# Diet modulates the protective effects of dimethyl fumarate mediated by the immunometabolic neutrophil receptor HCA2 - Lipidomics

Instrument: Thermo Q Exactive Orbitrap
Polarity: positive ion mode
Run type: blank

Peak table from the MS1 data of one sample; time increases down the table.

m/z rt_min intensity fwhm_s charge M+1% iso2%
675.877 35.79 2.6e4 19 - - -
789.748 35.79 2.6e4 45 - - -
962.830 35.79 2.4e4 32 - - -
1207.798 35.79 2.2e4 11 - - -
1032.855 35.79 2.0e4 28 - - -
870.854 35.81 2.7e4 47 - - -
570.958 35.81 1.9e4 10 - - -
1198.774 35.81 1.8e4 19 - - -
591.589 35.83 2.8e4 142 - - -
989.828 35.83 2.8e4 12 - - -
829.081 35.83 2.2e4 71 - - -
567.552 35.83 1.8e4 40 - - -
649.872 35.83 1.7e4 7 - - -
978.882 35.86 2.8e4 47 - - -
1168.746 35.86 2.6e4 44 - - -
1142.803 35.86 2.4e4 78 - - -
913.827 35.86 2.3e4 30 - - -
907.830 35.86 1.8e4 11 - - -
614.483 35.86 1.7e4 18 - - -
1195.765 35.88 3.0e4 16 - - -
1396.750 35.88 2.7e4 36 - - -
1006.829 35.88 2.5e4 26 - - -
567.869 35.88 2.0e4 8 - - -
1410.764 35.88 1.9e4 31 - - -
1318.737 35.88 1.9e4 11 - - -
774.795 35.88 1.9e4 15 - - -
915.827 35.88 1.9e4 15 - - -
908.863 35.91 2.4e4 9 - - -
916.961 35.91 2.0e4 15 - - -
496.907 35.91 1.9e4 14 - - -
757.880 35.91 1.9e4 15 - - -
572.873 35.91 1.9e4 25 - - -
559.884 35.91 1.8e4 9 - - -
874.784 35.91 1.6e4 14 - - -
1057.807 35.93 3.4e4 19 - - -
406.440 35.93 3.0e4 393 - - -
610.183 35.93 2.4e4 89 - - -
621.600 35.93 2.1e4 56 - - -
878.816 35.93 2.1e4 18 - - -
542.451 35.93 2.0e4 12 - - -
822.753 35.93 1.9e4 23 - - -
1134.763 35.93 1.8e4 11 - - -
801.823 35.95 2.9e4 49 - - -
715.676 35.95 2.8e4 143 - - -
1115.765 35.95 2.7e4 10 - - -
833.868 35.95 2.5e4 69 - - -
743.707 35.95 2.3e4 34 - - -
522.533 35.95 1.5e4 16 - - -
610.621 35.97 3.3e4 266 - - -
966.781 35.97 2.5e4 46 - - -
842.908 35.97 2.4e4 46 - - -
340.157 35.97 2.1e4 30 - - -
1046.871 35.97 2.0e4 37 - - -
1155.808 35.97 1.9e4 6 - - -
610.527 35.99 2.5e4 26 - - -
533.472 35.99 2.0e4 40 - - -
897.069 36.02 2.7e4 46 - - -
1019.028 36.02 2.5e4 59 - - -
1033.044 36.02 2.5e4 33 - - -
394.346 36.02 1.8e4 9 - - -
758.866 36.02 1.8e4 13 - - -
900.798 36.04 2.7e4 81 - - -
932.793 36.04 2.5e4 16 - - -
1052.768 36.04 2.1e4 10 - - -
1101.032 36.04 2.0e4 15 - - -
1195.765 36.04 1.9e4 13 - - -
832.240 36.04 1.9e4 14 - - -
722.862 36.04 1.5e4 10 - - -
858.889 36.04 1.5e4 10 - - -
569.977 36.06 3.0e4 96 - - -
694.715 36.06 2.6e4 22 - - -
774.920 36.06 2.4e4 38 - - -
922.755 36.06 2.2e4 20 - - -
494.850 36.06 2.0e4 29 - - -
570.958 36.06 1.9e4 15 - - -
338.003 36.06 1.7e4 14 - - -
562.573 36.08 2.5e4 38 - - -
424.362 36.08 2.1e4 21 - - -
825.693 36.08 1.9e4 14 - - -
481.888 36.10 3.4e4 44 - - -
559.884 36.10 2.6e4 8 - - -
731.875 36.10 2.1e4 8 - - -
407.044 36.10 1.9e4 6 - - -
477.858 36.10 1.7e4 6 - - -
541.910 36.10 1.6e4 9 - - -
632.585 36.12 3.2e4 556 - - -
371.240 36.12 1.9e4 18 - - -
651.666 36.14 2.6e4 130 - - -
508.866 36.14 2.2e4 26 - - -
995.790 36.14 2.1e4 16 - - -
567.869 36.14 1.9e4 15 - - -
591.886 36.14 1.6e4 8 - - -
571.822 36.17 2.0e4 17 - - -
469.328 36.17 1.7e4 15 - - -
1062.799 36.19 3.1e4 46 - - -
557.806 36.19 2.2e4 73 - - -
490.869 36.19 1.8e4 12 - - -
791.826 36.21 1.9e4 12 - - -
539.521 36.21 1.8e4 20 - - -
830.807 36.24 2.9e4 106 - - -
638.946 36.24 2.7e4 15 - - -
660.616 36.24 2.5e4 77 - - -
952.810 36.24 2.4e4 21 - - -
927.803 36.24 2.3e4 17 - - -
760.220 36.24 2.1e4 53 - - -
608.393 36.24 2.1e4 33 - - -
589.535 36.24 2.0e4 44 - - -
579.579 36.24 1.8e4 9 - - -
542.452 36.24 1.7e4 9 - - -
747.885 36.26 2.1e4 26 - - -
1142.802 36.26 2.1e4 13 - - -
1207.798 36.26 1.9e4 18 - - -
614.483 36.26 1.9e4 33 - - -
1314.749 36.28 2.8e4 39 - - -
496.420 36.28 1.8e4 9 - - -
975.818 36.30 3.0e4 29 - - -
965.056 36.30 3.0e4 64 - - -
1074.816 36.30 2.6e4 36 - - -
675.877 36.30 2.3e4 10 - - -
727.898 36.30 2.2e4 12 - - -
1063.780 36.30 2.1e4 8 - - -
802.826 36.30 2.0e4 12 - - -
1047.783 36.30 2.0e4 16 - - -
1332.749 36.30 2.0e4 11 - - -
1126.801 36.30 1.8e4 8 - - -
323.951 36.32 2.1e4 61 - - -
874.784 36.32 2.0e4 15 - - -
401.341 36.32 1.9e4 25 - - -
858.888 36.32 1.6e4 11 - - -
407.333 36.34 2.8e4 92 - - -
860.897 36.34 2.7e4 164 - - -
1006.832 36.34 2.6e4 18 - - -
1184.759 36.34 2.2e4 28 - - -
507.514 36.37 2.9e4 164 - - -
722.504 36.37 2.5e4 40 - - -
511.490 36.37 2.5e4 42 - - -
1131.766 36.37 2.5e4 41 - - -
845.805 36.37 1.9e4 27 - - -
407.044 36.37 1.8e4 13 - - -
1223.794 36.37 1.8e4 12 - - -
878.815 36.39 2.5e4 16 - - -
850.786 36.39 2.3e4 48 - - -
822.752 36.39 2.2e4 25 - - -
512.893 36.39 1.9e4 7 - - -
666.684 36.41 2.8e4 229 - - -
545.868 36.41 2.5e4 37 - - -
558.902 36.41 2.4e4 41 - - -
789.748 36.41 2.4e4 17 - - -
827.709 36.41 1.9e4 17 - - -
562.573 36.41 1.7e4 7 - - -
861.900 36.44 2.2e4 16 - - -
610.527 36.44 2.2e4 22 - - -
540.447 36.44 1.9e4 21 - - -
879.839 36.44 1.8e4 13 - - -
1196.776 36.46 3.2e4 47 - - -
706.933 36.46 2.6e4 32 - - -
441.297 36.46 2.6e4 66 - - -
561.503 36.46 2.4e4 65 - - -
579.578 36.46 2.2e4 13 - - -
635.639 36.46 1.9e4 14 - - -
621.600 36.46 1.8e4 13 - - -
709.872 36.48 2.5e4 9 - - -
567.869 36.48 1.9e4 9 - - -
431.916 36.48 1.8e4 12 - - -
571.822 36.50 2.2e4 19 - - -
607.608 36.50 1.9e4 13 - - -
638.946 36.50 1.8e4 16 - - -
981.774 36.50 1.7e4 11 - - -
817.780 36.50 1.5e4 15 - - -
1210.788 36.52 2.7e4 12 - - -
649.872 36.52 2.5e4 24 - - -
1179.763 36.52 2.2e4 8 - - -
385.178 36.52 1.9e4 9 - - -
498.842 36.52 1.7e4 13 - - -
385.346 36.52 1.6e4 21 - - -
494.501 36.55 3.2e4 274 - - -
762.820 36.55 2.9e4 61 - - -
632.651 36.55 2.8e4 27 - - -
888.929 36.55 2.4e4 26 - - -
908.861 36.55 2.4e4 11 - - -
424.362 36.55 2.2e4 19 - - -
681.484 36.55 2.1e4 9 - - -
832.240 36.55 2.0e4 20 - - -
514.420 36.55 1.9e4 17 - - -
722.864 36.57 1.7e4 9 - - -
536.165 36.61 2.5e4 46 - - -
870.854 36.61 2.4e4 19 - - -
1168.743 36.61 2.3e4 6 - - -
394.346 36.61 2.2e4 25 - - -
533.472 36.61 2.0e4 8 - - -
656.582 36.61 1.8e4 17 - - -
535.545 36.61 1.8e4 5 - - -
706.725 36.63 3.4e4 294 - - -
688.647 36.63 2.1e4 16 - - -
1209.780 36.68 2.9e4 27 - - -
894.900 36.72 3.4e4 10 - - -
540.947 36.76 3.4e4 11 - - -
628.194 36.82 3.1e4 5 - - -
568.920 36.82 2.9e4 5 - - -
704.896 36.82 2.6e4 7 - - -
